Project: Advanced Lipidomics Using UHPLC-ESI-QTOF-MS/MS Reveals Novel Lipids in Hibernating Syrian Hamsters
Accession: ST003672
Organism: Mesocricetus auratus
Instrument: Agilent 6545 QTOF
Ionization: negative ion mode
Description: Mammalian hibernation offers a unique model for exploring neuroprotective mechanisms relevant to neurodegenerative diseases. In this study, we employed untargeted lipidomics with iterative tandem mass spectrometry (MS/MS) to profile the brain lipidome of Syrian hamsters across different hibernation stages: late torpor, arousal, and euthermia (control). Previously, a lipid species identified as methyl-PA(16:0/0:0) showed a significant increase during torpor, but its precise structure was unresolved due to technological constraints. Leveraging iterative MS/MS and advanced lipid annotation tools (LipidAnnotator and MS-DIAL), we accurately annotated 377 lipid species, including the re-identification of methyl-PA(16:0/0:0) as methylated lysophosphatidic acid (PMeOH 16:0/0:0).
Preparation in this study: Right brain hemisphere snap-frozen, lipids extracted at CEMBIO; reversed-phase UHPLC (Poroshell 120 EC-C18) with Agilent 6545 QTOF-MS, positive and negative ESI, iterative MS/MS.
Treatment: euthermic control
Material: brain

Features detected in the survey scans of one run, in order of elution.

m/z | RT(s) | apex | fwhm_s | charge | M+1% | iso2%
948.894 | 861 | 1.1e3 | 7 | - | - | -
997.012 | 862 | 2.0e3 | 348 | - | - | -
446.967 | 862 | 7.8e2 | 13 | - | - | -
921.867 | 862 | 8.5e2 | 8 | - | - | -
964.891 | 863 | 1.2e3 | 9 | - | - | -
1134.882 | 864 | 1.7e3 | 8 | 1 | 83 | -
482.296 | 864 | 9.3e2 | 4 | - | - | -
965.894 | 864 | 9.0e2 | 8 | - | - | -
1108.868 | 867 | 8.9e2 | 8 | 1 | 74 | -
186.112 | 867 | 8.8e2 | 92 | - | - | -
180.014 | 867 | 8.4e2 | 42 | - | - | -
731.004 | 868 | 7.7e2 | 32 | - | - | -
983.017 | 869 | 3.2e3 | 2 | - | - | -
279.231 | 871 | 1.7e3 | 366 | - | - | -
482.298 | 871 | 1.2e3 | 10 | - | - | -
836.806 | 871 | 8.5e2 | 9 | 1 | 64 | -
809.580 | 872 | 7.3e2 | 25 | - | - | -
253.216 | 872 | 1.3e3 | 170 | - | - | -
818.950 | 872 | 8.5e2 | 35 | - | - | -
910.989 | 872 | 7.7e2 | 62 | - | - | -
848.807 | 872 | 7.5e2 | 10 | - | - | -
171.101 | 873 | 2.1e3 | 141 | - | - | -
242.220 | 873 | 7.6e2 | 94 | - | - | -
567.002 | 873 | 7.6e2 | 19 | - | - | -
157.086 | 874 | 7.2e2 | 35 | - | - | -
199.097 | 875 | 7.9e2 | 66 | - | - | -
501.241 | 876 | 1.2e3 | 210 | - | - | -
404.267 | 877 | 7.5e2 | 61 | - | - | -
353.205 | 877 | 8.3e2 | 7 | - | - | -
936.998 | 877 | 7.3e2 | 79 | - | - | -
341.199 | 878 | 1.1e3 | 10 | - | - | -
470.302 | 878 | 8.3e2 | 8 | - | - | -
591.020 | 879 | 9.8e2 | 49 | - | - | -
978.907 | 879 | 8.2e2 | 13 | - | - | -
934.880 | 880 | 1.2e3 | 9 | - | - | -
482.315 | 882 | 1.1e3 | 12 | - | - | -
446.968 | 882 | 8.1e2 | 14 | - | - | -
383.351 | 882 | 7.8e2 | 20 | - | - | -
199.096 | 883 | 1.1e3 | 13 | - | - | -
227.200 | 884 | 3.1e3 | 343 | - | - | -
591.003 | 884 | 8.9e2 | 5 | - | - | -
266.149 | 884 | 7.4e2 | 45 | - | - | -
605.022 | 884 | 1.5e3 | 114 | - | - | -
583.244 | 885 | 9.5e2 | 335 | - | - | -
239.127 | 886 | 8.0e2 | 51 | - | - | -
842.961 | 886 | 7.5e2 | 58 | - | - | -
1162.913 | 886 | 1.3e3 | 8 | 1 | 58 | 42
1160.900 | 886 | 1.1e3 | 9 | 1 | 78 | -
288.994 | 886 | 8.3e2 | 7 | - | - | -
471.280 | 886 | 8.2e2 | 75 | - | - | -
508.356 | 886 | 8.1e2 | 58 | - | - | -
788.966 | 887 | 7.6e2 | 25 | - | - | -
255.196 | 888 | 9.3e2 | 6 | - | - | -
199.005 | 888 | 8.5e2 | 244 | - | - | -
850.822 | 888 | 9.2e2 | 9 | 1 | 59 | -
828.977 | 888 | 7.3e2 | 58 | - | - | -
868.993 | 888 | 7.3e2 | 78 | - | - | -
1136.901 | 890 | 7.4e2 | 10 | - | - | -
523.032 | 891 | 2.3e3 | 341 | - | - | -
341.198 | 891 | 1.2e3 | 191 | - | - | -
451.328 | 891 | 9.0e2 | 159 | - | - | -
232.169 | 891 | 1.5e3 | 16 | - | - | -
580.995 | 892 | 7.2e2 | 83 | - | - | -
949.900 | 895 | 1.0e3 | 9 | - | - | -
139.005 | 896 | 7.3e2 | 46 | - | - | -
948.895 | 897 | 1.2e3 | 8 | - | - | -
255.196 | 897 | 7.7e2 | 2 | - | - | -
746.974 | 897 | 7.4e2 | 175 | - | - | -
485.001 | 897 | 1.6e3 | 262 | - | - | -
354.344 | 897 | 7.8e2 | 46 | - | - | -
359.030 | 898 | 2.7e3 | 345 | - | - | -
992.922 | 898 | 1.0e3 | 8 | 1 | 72 | -
127.075 | 898 | 8.0e2 | 81 | - | - | -
389.029 | 898 | 7.8e2 | 253 | - | - | -
828.979 | 898 | 7.8e2 | 18 | - | - | -
157.086 | 899 | 9.6e2 | 45 | - | - | -
734.964 | 899 | 8.8e2 | 40 | - | - | -
567.006 | 899 | 8.0e2 | 7 | - | - | -
407.186 | 899 | 1.8e3 | 350 | - | - | -
842.959 | 900 | 8.7e2 | 16 | - | - | -
1137.901 | 901 | 9.4e2 | 9 | - | - | -
482.296 | 903 | 9.1e2 | 12 | - | - | -
1136.899 | 903 | 1.2e3 | 9 | - | - | -
731.005 | 903 | 7.5e2 | 42 | - | - | -
241.216 | 905 | 3.0e3 | 351 | - | - | -
677.996 | 906 | 8.6e2 | 166 | - | - | -
288.994 | 906 | 7.9e2 | 68 | - | - | -
1112.897 | 907 | 1.7e3 | 10 | 1 | 91 | -
185.117 | 907 | 8.0e2 | 25 | - | - | -
729.026 | 908 | 1.7e3 | 315 | - | - | -
130.943 | 908 | 9.6e2 | 28 | - | - | -
113.022 | 909 | 1.5e3 | 18 | - | - | -
1194.901 | 909 | 8.2e2 | 8 | - | - | -
271.227 | 910 | 1.5e3 | 59 | - | - | -
142.019 | 910 | 4.2e3 | 350 | - | - | -
552.029 | 910 | 9.4e2 | 70 | - | - | -
566.997 | 910 | 7.5e2 | 11 | 1 | 54 | -
364.957 | 910 | 7.2e2 | 24 | - | - | -
1086.887 | 911 | 8.1e2 | 9 | 1 | 101 | -
237.080 | 911 | 9.2e2 | 239 | - | - | -
225.993 | 913 | 8.3e2 | 122 | - | - | -
169.086 | 914 | 9.8e2 | 81 | - | - | -
298.246 | 914 | 7.5e2 | 55 | - | - | -
676.995 | 915 | 7.7e2 | 103 | - | - | -
482.319 | 917 | 1.2e3 | 76 | - | - | -
337.204 | 917 | 1.2e3 | 106 | - | - | -
570.972 | 917 | 9.4e2 | 300 | - | - | -
734.961 | 917 | 8.6e2 | 16 | - | - | -
962.911 | 918 | 8.4e2 | 10 | 1 | 70 | -
379.154 | 918 | 7.8e2 | 12 | - | - | -
312.171 | 918 | 3.6e3 | 344 | - | - | -
306.025 | 918 | 1.8e3 | 328 | - | - | -
475.173 | 918 | 9.2e2 | 147 | - | - | -
591.017 | 918 | 9.1e2 | 37 | - | - | -
832.932 | 919 | 7.9e2 | 109 | - | - | -
146.965 | 920 | 2.3e3 | 297 | - | - | -
304.046 | 920 | 1.1e3 | 294 | - | - | -
441.032 | 921 | 3.8e3 | 345 | - | - | -
647.027 | 921 | 2.7e3 | 324 | - | - | -
221.153 | 922 | 8.1e2 | 48 | - | - | -
472.002 | 922 | 1.4e3 | 315 | - | - | -
298.155 | 923 | 1.2e3 | 82 | - | - | -
854.973 | 923 | 7.8e2 | 6 | - | - | -
143.990 | 927 | 5.6e3 | 322 | - | - | -
554.003 | 927 | 7.7e2 | 34 | - | - | -
689.015 | 927 | 1.3e3 | 301 | - | - | -
199.096 | 928 | 7.8e2 | 56 | - | - | -
870.966 | 928 | 7.6e2 | 54 | - | - | -
482.297 | 928 | 9.9e2 | 15 | - | - | -
513.990 | 929 | 1.3e3 | 298 | - | - | -
427.017 | 930 | 3.2e3 | 343 | - | - | -
387.217 | 932 | 8.2e2 | 4 | - | - | -
305.056 | 932 | 8.2e2 | 6 | - | - | -
567.002 | 932 | 7.4e2 | 11 | - | - | -
801.986 | 933 | 7.2e2 | 117 | - | - | -
509.019 | 934 | 1.5e3 | 325 | - | - | -
529.273 | 934 | 1.4e3 | 30 | - | - | -
605.025 | 934 | 1.1e3 | 4 | - | - | -
955.970 | 935 | 1.3e3 | 261 | - | - | -
397.225 | 935 | 8.8e2 | 152 | - | - | -
482.297 | 935 | 8.5e2 | 11 | - | - | -
677.025 | 935 | 7.5e2 | 128 | - | - | -
121.028 | 936 | 1.9e3 | 244 | - | - | -
818.949 | 936 | 9.7e2 | 159 | - | - | -
663.001 | 936 | 8.6e2 | 54 | - | - | -
471.280 | 936 | 7.9e2 | 27 | - | - | -
321.209 | 937 | 7.3e2 | 21 | - | - | -
483.021 | 938 | 2.6e3 | 337 | - | - | -
693.971 | 938 | 9.1e2 | 304 | - | - | -
341.268 | 939 | 1.1e3 | 245 | - | - | -
185.117 | 939 | 8.2e2 | 37 | - | - | -
582.368 | 939 | 7.6e2 | 42 | - | - | -
976.926 | 939 | 1.1e3 | 8 | - | - | -
331.035 | 939 | 7.9e2 | 32 | - | - | -
1020.957 | 941 | 9.3e2 | 13 | - | - | -
695.545 | 941 | 7.4e2 | 270 | - | - | -
171.065 | 942 | 1.7e3 | 85 | - | - | -
687.023 | 943 | 1.2e3 | 111 | - | - | -
242.965 | 943 | 8.1e2 | 223 | - | - | -
858.946 | 943 | 9.2e2 | 137 | - | - | -
983.995 | 944 | 1.3e3 | 351 | - | - | -
353.206 | 945 | 8.8e2 | 6 | - | - | -
446.966 | 945 | 8.2e2 | 12 | - | - | -
1051.945 | 946 | 9.6e2 | 194 | - | - | -
1140.929 | 946 | 9.1e2 | 11 | - | - | -
137.024 | 946 | 7.3e2 | 39 | - | - | -
1128.991 | 949 | 7.6e2 | 223 | - | - | -
102.931 | 951 | 2.5e3 | 341 | - | - | -
317.020 | 951 | 9.3e2 | 122 | - | - | -
940.954 | 953 | 1.2e3 | 3 | - | - | -
446.962 | 953 | 8.0e2 | 5 | - | - | -
1114.912 | 953 | 7.8e2 | 7 | 1 | 62 | -
482.297 | 953 | 7.3e2 | 3 | - | - | -
895.008 | 954 | 1.3e3 | 306 | - | - | -
326.186 | 954 | 4.1e3 | 342 | - | - | -
790.945 | 955 | 7.7e2 | 173 | - | - | -
322.966 | 956 | 1.7e3 | 131 | - | - | -
1023.976 | 957 | 1.5e3 | 354 | - | - | -
353.202 | 957 | 1.3e3 | 140 | - | - | -
566.995 | 958 | 9.7e2 | 6 | - | - | -
417.209 | 958 | 8.6e2 | 121 | - | - | -
355.284 | 960 | 1.1e3 | 3 | - | - | -
503.205 | 960 | 9.3e2 | 307 | - | - | -
495.040 | 962 | 8.0e2 | 232 | - | - | -
348.013 | 965 | 1.3e3 | 59 | - | - | -
181.009 | 965 | 7.6e2 | 36 | - | - | -
634.020 | 965 | 7.4e2 | 24 | - | - | -
566.995 | 965 | 7.3e2 | 7 | - | - | -
446.962 | 966 | 9.4e2 | 8 | - | - | -
401.018 | 966 | 7.3e2 | 33 | - | - | -
298.246 | 966 | 7.7e2 | 26 | - | - | -
340.202 | 967 | 3.8e3 | 343 | - | - | -
101.060 | 968 | 8.8e2 | 42 | - | - | -
566.027 | 969 | 7.3e2 | 22 | - | - | -
806.987 | 969 | 1.1e3 | 352 | - | - | -
774.969 | 970 | 2.4e3 | 299 | - | - | -
693.278 | 971 | 8.9e2 | 278 | - | - | -
567.007 | 971 | 7.5e2 | 3 | - | - | -
778.593 | 972 | 9.5e2 | 92 | - | - | -
619.032 | 972 | 8.8e2 | 288 | - | - | -
